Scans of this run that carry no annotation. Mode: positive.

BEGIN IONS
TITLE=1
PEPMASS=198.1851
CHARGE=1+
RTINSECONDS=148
69.0709 48
74.0975 234
100.0764 52
111.1175 48
116.1077 999
117.1110 40
198.1860 244
END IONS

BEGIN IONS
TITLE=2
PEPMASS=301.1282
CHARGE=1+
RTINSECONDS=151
69.0345 144
83.0500 40
85.0290 42
87.0450 32
111.0446 66
119.0498 999
120.0532 64
129.0551 191
137.0604 40
147.0654 101
165.0764 89
265.1077 32
283.1165 38
END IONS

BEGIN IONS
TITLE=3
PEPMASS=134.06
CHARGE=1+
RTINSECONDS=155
70.0662 21
79.0553 129
88.0223 21
88.0768 55
89.0605 32
91.0550 193
104.0499 25
105.0707 71
106.0659 337
106.0870 26
107.0500 25
107.0861 27
116.0502 102
134.0606 999
END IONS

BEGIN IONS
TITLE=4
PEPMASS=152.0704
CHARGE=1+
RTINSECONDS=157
59.0741 28
80.0505 45
104.0502 79
105.0583 86
108.0451 26
120.0451 175
121.0482 26
133.0529 229
134.0607 999
135.0643 51
152.0710 105
END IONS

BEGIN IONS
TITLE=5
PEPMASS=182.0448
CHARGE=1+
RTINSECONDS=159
67.0553 15
68.9642 10
83.0865 13
92.0502 12
95.0137 51
95.0499 53
100.0513 45
108.0450 94
110.0609 64
136.0403 123
154.0503 170
164.0346 286
165.0391 12
182.0478 999
END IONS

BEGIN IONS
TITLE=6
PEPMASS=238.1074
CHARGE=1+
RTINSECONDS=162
60.0455 25
72.0454 999
74.0611 46
86.0611 57
89.0606 56
102.0557 107
107.0499 115
121.0656 50
147.0451 22
149.0602 66
161.0603 24
190.0870 59
220.0980 101
238.1083 592
END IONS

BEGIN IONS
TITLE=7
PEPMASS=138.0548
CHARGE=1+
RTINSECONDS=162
65.0396 52
67.0553 80
80.0505 29
81.0708 49
82.0659 156
83.0613 43
83.0866 41
95.0373 28
110.0607 714
111.0448 449
120.0450 141
121.0290 26
121.0532 44
138.0555 999
END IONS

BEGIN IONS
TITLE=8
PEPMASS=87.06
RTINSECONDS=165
59.0615 28
70.0297 14
70.0662 196
87.0562 999
END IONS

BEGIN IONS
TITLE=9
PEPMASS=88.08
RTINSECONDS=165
70.0662 279
72.0453 42
88.0766 999
END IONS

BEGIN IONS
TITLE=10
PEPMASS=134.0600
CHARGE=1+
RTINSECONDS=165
53.0397 12
65.0397 11
79.0552 92
91.0551 181
104.0501 31
105.0345 11
105.0580 14
106.0659 323
107.0694 18
109.0655 15
116.0502 112
120.0449 13
132.0450 13
134.0606 999
END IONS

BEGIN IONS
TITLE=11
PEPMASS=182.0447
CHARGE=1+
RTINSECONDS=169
55.0190 10
71.0503 51
92.0506 10
95.0137 42
100.0515 15
108.0452 116
110.0607 82
136.0398 170
138.0553 13
154.0504 269
163.0506 41
164.0347 439
165.0384 13
182.0455 999
END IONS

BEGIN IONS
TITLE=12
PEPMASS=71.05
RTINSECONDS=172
52.5191 27
53.0033 308
53.0398 31
55.0554 33
62.4120 31
71.0502 999
END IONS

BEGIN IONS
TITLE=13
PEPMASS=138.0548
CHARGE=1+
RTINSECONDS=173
65.0396 82
67.0551 25
69.0348 23
80.0506 25
81.0708 21
82.0661 117
83.0863 74
109.0655 24
110.0608 588
111.0447 470
120.0450 130
121.0532 31
136.0396 27
138.0555 999
END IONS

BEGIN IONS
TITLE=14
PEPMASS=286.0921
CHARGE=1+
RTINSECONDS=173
85.0294 47
112.0401 39
139.0390 35
154.0508 70
155.0580 53
166.0506 295
180.0662 127
184.1702 63
232.0621 44
250.0715 121
268.0819 552
269.0888 47
281.7882 32
286.0929 999
END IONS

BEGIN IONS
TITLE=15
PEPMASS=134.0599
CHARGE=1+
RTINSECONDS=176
53.0396 15
78.0472 9
79.0552 78
91.0550 165
104.0502 37
105.0341 15
106.0659 306
107.0691 8
109.0653 15
116.0501 109
120.0450 7
124.0525 8
132.0446 17
134.0605 999
END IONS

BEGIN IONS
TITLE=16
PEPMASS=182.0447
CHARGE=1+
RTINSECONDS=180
55.0188 14
71.0501 15
80.0503 24
95.0135 35
100.0514 40
108.0449 110
110.0607 95
136.0399 187
136.0760 22
154.0503 304
163.0506 41
164.0345 499
182.0454 999
END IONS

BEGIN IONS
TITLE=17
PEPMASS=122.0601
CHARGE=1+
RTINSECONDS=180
53.0398 22
65.0396 25
67.0552 23
81.0708 33
94.0659 999
95.0500 257
95.0691 36
95.0864 21
122.0607 627
END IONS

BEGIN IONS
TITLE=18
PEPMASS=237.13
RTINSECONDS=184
72.0452 50
103.0397 999
219.0765 42
END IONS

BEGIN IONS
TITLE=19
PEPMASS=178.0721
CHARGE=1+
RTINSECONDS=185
50.0693 19
88.0224 300
89.0609 20
98.9850 29
149.0244 159
178.0731 999
END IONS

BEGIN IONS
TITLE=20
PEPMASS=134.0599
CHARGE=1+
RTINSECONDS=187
73.0294 42
75.9127 20
79.0550 152
85.1063 16
88.0228 30
91.0550 165
104.0501 29
106.0660 321
116.0502 39
134.0606 999
END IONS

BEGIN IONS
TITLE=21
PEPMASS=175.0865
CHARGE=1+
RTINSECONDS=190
59.0502 57
84.0452 94
94.0664 91
98.9851 380
130.0655 383
132.0452 596
156.1394 74
157.0767 381
158.0606 999
158.0809 77
175.0872 739
END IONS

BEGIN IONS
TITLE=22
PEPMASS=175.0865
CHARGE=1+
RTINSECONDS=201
59.0503 22
82.0295 26
94.0661 42
98.9850 222
130.0328 22
130.0655 455
132.0450 592
134.0815 29
157.0762 337
158.0605 999
158.0817 83
159.0638 42
175.0875 472
END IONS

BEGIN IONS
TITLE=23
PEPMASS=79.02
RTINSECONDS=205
61.0118 214
62.0196 26
62.9910 21
63.9988 715
79.0222 999
END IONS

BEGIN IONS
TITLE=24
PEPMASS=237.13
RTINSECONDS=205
59.0502 33
103.0398 999
104.0433 26
219.0761 25
220.0611 21
237.1280 24
END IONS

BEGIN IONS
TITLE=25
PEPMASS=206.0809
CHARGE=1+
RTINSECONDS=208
57.0710 53
69.0345 72
116.0536 350
120.0449 468
121.0292 69
133.0654 123
138.0554 120
148.0760 123
149.0238 823
150.0270 128
160.0759 40
161.0603 445
178.0872 40
206.0821 999
END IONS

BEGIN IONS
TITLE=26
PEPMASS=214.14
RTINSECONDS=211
74.0973 38
86.0599 14
88.0766 56
214.1419 999
END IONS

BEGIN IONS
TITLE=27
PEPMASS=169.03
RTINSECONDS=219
52.9454 84
58.9717 77
68.9808 82
83.0224 105
85.0763 91
150.0278 119
152.0071 999
END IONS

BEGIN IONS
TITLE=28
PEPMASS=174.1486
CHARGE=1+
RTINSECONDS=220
59.0502 25
81.0708 6
84.0451 7
98.0972 101
98.9850 35
114.0919 17
116.1073 51
132.0454 7
138.1282 6
145.0651 6
156.1389 83
157.0771 7
158.0607 23
174.1495 999
END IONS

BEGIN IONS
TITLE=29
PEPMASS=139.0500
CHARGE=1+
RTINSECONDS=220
83.0864 36
93.0458 39
95.0612 44
121.0403 999
122.0435 55
139.0507 469
END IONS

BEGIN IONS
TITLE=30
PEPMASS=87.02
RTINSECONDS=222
69.9934 999
70.0661 287
87.0198 480
END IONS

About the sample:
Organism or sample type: Bradyrhizobium
Mass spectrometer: Q Exactive
Study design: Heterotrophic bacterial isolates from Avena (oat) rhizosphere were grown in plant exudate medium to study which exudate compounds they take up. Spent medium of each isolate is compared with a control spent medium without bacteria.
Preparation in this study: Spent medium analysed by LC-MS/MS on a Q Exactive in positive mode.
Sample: material: spent medium; strain: URHA0013; treatment: bacterial isolate incubation in plant exudates; method: Q Exactive, positive mode, LC-MS/MS
Title: Avena isolates exudates uptake
Accession: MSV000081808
